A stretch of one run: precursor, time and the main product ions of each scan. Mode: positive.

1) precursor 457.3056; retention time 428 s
95.088:59 109.063:49 123.119:56 133.106:89 135.045:72 149.139:79 153.048:100 175.157:72 177.182:60 179.104:55 202.179:61 215.187:73 377.313:52 395.197:52

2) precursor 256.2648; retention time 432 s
96.087:36 100.086:40 102.087:58 107.051:40 116.109:100 130.115:32 145.088:25 153.129:26 158.156:40 186.183:28 198.090:24 200.201:28 211.152:22 217.173:29

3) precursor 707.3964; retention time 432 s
120.098:10 163.111:8 184.071:23 271.278:8 313.132:8 335.254:7 373.149:7 393.260:8 415.320:10 467.256:8 468.375:9 478.019:7 526.060:7 707.404:100

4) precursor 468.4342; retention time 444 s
105.071:9 109.103:12 110.107:13 125.129:10 242.149:12 261.191:10 311.294:49 312.294:13 315.187:14 325.232:9 359.274:10 368.354:100 369.358:32 465.331:13

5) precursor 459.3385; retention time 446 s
119.089:82 121.102:60 140.112:58 143.085:71 150.131:59 165.097:62 227.178:65 261.232:56 281.233:57 382.292:60 403.337:57 412.368:100 421.348:67 456.353:95

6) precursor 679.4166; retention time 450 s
118.094:8 184.071:7 272.107:5 306.201:6 403.319:5 450.330:6 466.309:5 502.364:7 553.220:7 559.333:5 581.320:6 635.262:6 676.462:6 679.422:100

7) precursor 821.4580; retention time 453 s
140.065:13 159.113:16 161.094:21 179.063:13 184.074:61 185.089:17 337.250:15 343.195:15 368.337:19 463.313:13 467.194:13 641.464:13 794.855:17 821.469:100

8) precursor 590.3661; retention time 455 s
101.076:50 107.082:26 169.158:44 234.149:93 235.135:33 262.144:32 280.155:40 418.216:27 436.222:29 530.336:52 531.227:26 532.238:35 571.393:27 590.358:100

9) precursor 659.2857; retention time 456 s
184.078:7 210.063:7 238.096:4 251.125:4 251.179:4 280.151:4 300.260:4 315.240:5 340.205:4 341.199:6 472.248:4 582.252:8 583.237:5 659.293:100

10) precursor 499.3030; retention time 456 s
119.080:7 121.104:8 135.114:9 147.113:7 154.884:8 163.111:7 167.102:7 189.151:15 208.130:8 212.072:7 236.124:8 272.150:9 363.115:7 499.297:100

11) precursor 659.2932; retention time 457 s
221.165:47 261.900:61 265.133:61 267.125:83 323.187:52 391.158:43 445.269:52 468.393:43 541.369:43 585.358:48 656.588:45 657.284:46 657.384:52 657.434:100

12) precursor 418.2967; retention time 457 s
101.068:32 137.055:89 162.999:69 163.086:67 169.078:64 179.103:66 183.061:81 200.136:76 216.173:100 289.081:72 345.248:44

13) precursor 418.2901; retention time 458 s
172.992:10 203.102:9 213.099:12 261.181:13 271.208:11 304.253:13 306.145:27 306.176:24 311.373:5 416.261:5 416.397:9 418.291:100

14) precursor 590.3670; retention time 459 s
121.027:13 216.140:15 234.149:13 235.117:12 434.246:12 447.221:13 460.215:15 461.228:14 505.210:14 530.331:11 533.254:100 534.256:31 551.257:12 590.368:23

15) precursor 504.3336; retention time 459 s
117.071:9 163.113:22 180.121:11 190.120:17 218.110:12 236.136:18 249.116:7 260.063:8 332.191:20 335.240:9 340.327:7 392.202:17 444.301:38 504.334:100

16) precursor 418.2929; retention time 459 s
151.081:11 162.977:9 171.090:9 171.111:13 181.130:9 199.160:10 205.203:12 240.997:10 288.149:12 304.140:10 304.162:12 306.173:12 416.291:17 418.290:100

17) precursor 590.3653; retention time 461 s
105.076:33 136.118:22 151.060:21 174.047:21 184.071:38 217.115:47 262.141:24 280.154:24 414.232:24 418.223:29 470.310:28 530.345:63 531.327:43 533.255:100

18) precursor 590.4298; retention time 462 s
115.075:55 181.074:54 233.179:69 251.175:54 280.149:68 367.243:58 368.288:64 389.195:55 411.388:54 412.357:55 528.340:58 530.321:61 533.254:100 588.310:65

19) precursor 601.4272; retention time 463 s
117.090:100 175.135:78 332.211:32 389.254:56 423.108:30 447.283:56 487.309:38 505.359:96 509.457:29 521.405:55 543.363:50 555.302:29 560.393:29 564.388:44

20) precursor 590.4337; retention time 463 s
126.066:48 175.111:46 233.172:57 251.199:47 280.152:100 281.153:47 297.171:53 314.194:51 335.137:52 339.311:47 470.318:62 525.354:45 587.059:45 588.347:48

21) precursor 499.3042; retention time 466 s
123.081:15 133.102:41 135.116:17 143.092:14 155.069:14 173.139:17 195.061:21 237.161:23 254.208:14 262.186:18 331.211:19 335.219:20 483.353:19 499.302:100

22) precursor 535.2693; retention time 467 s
173.134:1 300.059:1 433.214:3 435.253:7 436.265:2 447.218:8 448.228:3 463.258:2 506.233:8 507.270:13 507.373:2 508.272:6 533.257:3 535.269:100

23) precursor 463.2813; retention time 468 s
131.003:12 138.055:12 149.135:13 169.084:15 172.079:11 189.143:11 212.073:13 255.210:11 261.145:18 355.234:63 381.355:12 401.305:17 461.319:25 463.286:100

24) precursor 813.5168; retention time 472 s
129.073:7 184.077:84 185.077:7 285.253:7 406.288:8 406.348:7 435.313:8 519.275:11 519.316:13 535.289:17 579.284:6 629.478:8 630.490:8 813.516:100

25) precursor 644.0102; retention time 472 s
154.085:8 164.114:8 171.021:7 183.123:11 192.061:8 244.193:13 302.192:8 327.233:8 520.249:10 585.369:9 587.398:9 641.438:62 641.944:100 642.424:19

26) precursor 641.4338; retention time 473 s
117.092:12 163.179:9 166.052:9 179.043:10 185.133:11 265.227:12 293.161:12 365.235:11 389.253:19 432.479:10 519.519:10 595.352:11 637.319:13 641.428:100

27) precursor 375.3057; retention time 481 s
157.106:34 195.123:30 208.122:28 209.134:39 222.130:20 223.151:29 234.141:28 235.152:55 249.164:75 250.172:75 251.177:33 252.185:24 263.179:32 375.301:100

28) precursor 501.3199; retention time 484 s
105.069:6 149.132:6 172.102:5 177.091:6 205.163:5 241.160:6 244.154:6 259.209:7 268.218:6 337.287:5 347.258:6 403.311:4 411.324:5 501.316:100

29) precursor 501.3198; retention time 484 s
109.127:6 121.013:6 177.163:9 193.120:8 202.860:7 225.222:7 276.124:6 295.239:6 322.253:6 345.322:7 368.290:6 438.351:7 498.311:6 501.319:100

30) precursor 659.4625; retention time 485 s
108.088:20 136.071:20 161.090:22 186.119:18 212.130:18 302.224:19 331.206:30 389.255:60 447.298:100 505.337:27 516.251:20 554.394:19 561.356:22 563.391:40

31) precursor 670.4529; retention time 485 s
115.093:8 173.079:14 185.083:8 244.212:9 389.237:10 392.302:8 515.412:9 554.496:9 575.501:16 576.499:11 622.046:14 623.031:12 641.376:9 670.459:100

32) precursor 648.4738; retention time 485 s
99.078:61 115.077:56 137.111:53 175.113:46 175.136:98 177.063:82 199.147:43 209.055:41 233.178:80 438.296:45 568.421:73 590.404:100 646.413:44 648.483:80

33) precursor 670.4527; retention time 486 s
117.101:12 176.145:12 239.242:10 261.226:14 316.306:11 447.304:23 575.507:19 575.562:10 576.500:11 622.039:20 623.022:14 667.490:14 668.314:11 670.459:100

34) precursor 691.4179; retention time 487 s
121.104:46 173.083:51 244.197:44 251.131:52 279.117:74 345.203:45 385.206:50 409.241:50 413.237:51 488.873:47 590.525:46 673.544:51 688.466:52 689.447:100

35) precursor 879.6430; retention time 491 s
107.088:3 262.253:11 267.996:3 283.020:4 284.001:3 305.983:4 377.330:3 378.327:4 395.169:3 434.302:3 451.319:100 452.329:25 453.312:6 516.463:4

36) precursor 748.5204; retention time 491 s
123.121:23 137.130:22 184.074:60 239.234:29 320.250:16 392.171:25 573.478:100 574.481:53 575.480:25 589.464:24 603.526:33 604.539:22 605.526:22 630.380:23

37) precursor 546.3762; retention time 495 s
167.055:11 183.062:41 216.088:11 232.840:11 266.180:10 322.208:10 361.173:11 370.369:15 432.230:12 434.246:31 486.334:9 544.352:15 544.422:26 546.375:100

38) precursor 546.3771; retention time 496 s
109.104:9 181.088:10 201.071:8 220.107:9 237.073:8 243.200:9 262.979:9 371.829:10 376.189:17 416.243:8 432.238:13 476.383:8 544.361:11 546.376:100

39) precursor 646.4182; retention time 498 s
207.140:18 216.109:22 234.155:100 262.149:55 280.172:25 281.167:18 391.222:23 422.196:22 474.293:50 534.319:69 535.323:38 586.413:88 587.415:46 644.422:23

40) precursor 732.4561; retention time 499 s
184.076:49 260.156:17 260.177:27 261.154:19 277.221:18 306.173:45 313.268:17 560.330:21 573.487:42 574.496:29 589.480:29 593.558:100 612.416:20 672.452:43

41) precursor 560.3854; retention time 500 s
177.094:9 181.127:9 192.150:5 193.124:6 236.133:14 237.135:7 276.099:5 276.129:7 446.244:5 448.279:23 449.265:8 500.372:6 558.378:20 560.392:100

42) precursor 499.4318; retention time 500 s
95.087:55 121.107:100 123.120:49 139.105:31 149.115:26 149.137:26 174.967:29 184.075:27 191.162:28 191.180:34 237.239:37 421.307:39 421.350:57 445.402:44

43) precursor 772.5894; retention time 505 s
184.075:100 245.232:7 257.231:11 274.254:22 275.224:7 275.251:16 280.273:9 292.267:30 300.286:32 310.278:9 556.506:7 574.527:12 592.525:8 756.565:9

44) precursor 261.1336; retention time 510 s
121.101:60 135.983:26 140.086:88 151.098:67 162.096:51 167.074:86 183.064:69 183.096:50 186.039:50 198.108:100

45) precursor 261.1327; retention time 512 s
161.108:14 179.119:14 200.121:13 205.003:11 219.147:11 220.869:5 232.130:14 261.134:100

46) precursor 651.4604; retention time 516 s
131.083:15 135.109:21 159.082:13 185.136:16 193.127:16 255.199:12 261.134:12 335.264:20 448.325:16 492.326:15 538.333:17 648.424:31 649.419:37 651.452:100

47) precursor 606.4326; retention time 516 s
107.082:21 148.110:19 190.129:22 191.183:13 217.117:39 235.127:18 258.144:96 276.158:100 322.166:22 336.188:14 409.273:13 434.291:28 604.398:21 606.441:45

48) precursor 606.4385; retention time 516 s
171.114:20 189.130:23 190.122:21 217.123:34 235.137:19 258.145:46 276.161:100 277.170:23 322.164:32 336.188:29 337.186:28 434.288:37 494.309:19 606.434:24

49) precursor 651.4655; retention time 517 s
117.077:53 123.109:49 137.055:54 149.151:48 164.153:57 177.054:100 178.071:55 195.131:48 351.255:54 423.367:48 426.213:62 469.406:49 538.328:56 649.441:100

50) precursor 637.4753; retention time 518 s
177.055:72 223.145:83 269.154:49 304.118:28 311.160:53 335.197:48 335.265:29 353.209:28 381.275:99 423.288:100 424.288:42 441.294:62 465.333:68 554.434:25

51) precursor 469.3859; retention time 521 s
109.105:13 137.161:7 142.041:10 145.066:9 147.111:6 154.112:6 158.130:9 169.042:11 187.154:8 310.209:9 399.029:7 415.394:9 449.323:9 469.381:100

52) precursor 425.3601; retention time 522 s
99.078:8 109.104:11 121.104:12 124.998:11 171.123:8 175.149:13 239.163:7 257.185:7 258.147:10 303.149:6 333.117:10 369.313:8 380.352:6 425.359:100

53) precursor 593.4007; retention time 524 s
165.060:5 167.071:6 195.067:7 213.077:38 294.126:9 421.263:9 479.267:7 481.284:16 482.290:10 533.386:11 534.379:8 590.390:6 591.388:29 593.408:100

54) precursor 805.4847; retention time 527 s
163.115:31 165.122:11 184.076:17 205.123:12 267.127:13 415.179:100 416.166:15 471.234:84 472.249:19 527.299:61 528.321:22 563.226:15 619.270:11 731.422:15

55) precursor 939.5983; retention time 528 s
132.109:1 415.162:2 472.327:1 527.303:2 528.291:1 529.317:2 582.254:2 583.222:1 638.348:1 733.405:2 797.508:2 935.623:1 937.570:1 939.595:100

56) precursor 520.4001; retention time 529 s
145.035:6 149.094:6 190.123:11 191.108:17 209.135:7 232.123:7 250.145:100 251.144:17 278.141:18 296.156:20 408.277:10 409.263:9 518.487:5 520.396:15

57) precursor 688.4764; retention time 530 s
244.136:6 251.098:11 262.149:5 263.147:6 308.150:22 404.202:5 516.338:9 517.351:5 576.357:8 626.445:5 628.465:16 629.481:8 686.453:12 688.486:100

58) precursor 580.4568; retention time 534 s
150.088:15 163.108:19 190.125:22 191.133:12 192.138:56 218.110:22 234.120:12 236.128:32 246.112:12 262.105:28 263.112:20 264.123:100 265.129:31 299.287:13

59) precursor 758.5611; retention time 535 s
125.000:5 175.112:3 184.073:100 185.079:5 191.140:3 196.188:3 238.070:3 337.301:3 575.501:6 576.520:7 607.430:6 615.529:5 756.513:17 757.000:18

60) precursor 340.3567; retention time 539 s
121.100:28 135.112:25 186.014:22 256.264:100 257.253:26 265.186:18 266.047:23 297.068:30 298.341:17 322.339:22

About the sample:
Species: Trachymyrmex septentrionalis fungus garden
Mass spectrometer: maXis
This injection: method: reverse phase C18, ESI positive, maXis Q-TOF; material: fungus garden; latitude and longitude as deposited: 34.68 N, 78.60 W; extract: dichloromethane-methanol 2:1
Study: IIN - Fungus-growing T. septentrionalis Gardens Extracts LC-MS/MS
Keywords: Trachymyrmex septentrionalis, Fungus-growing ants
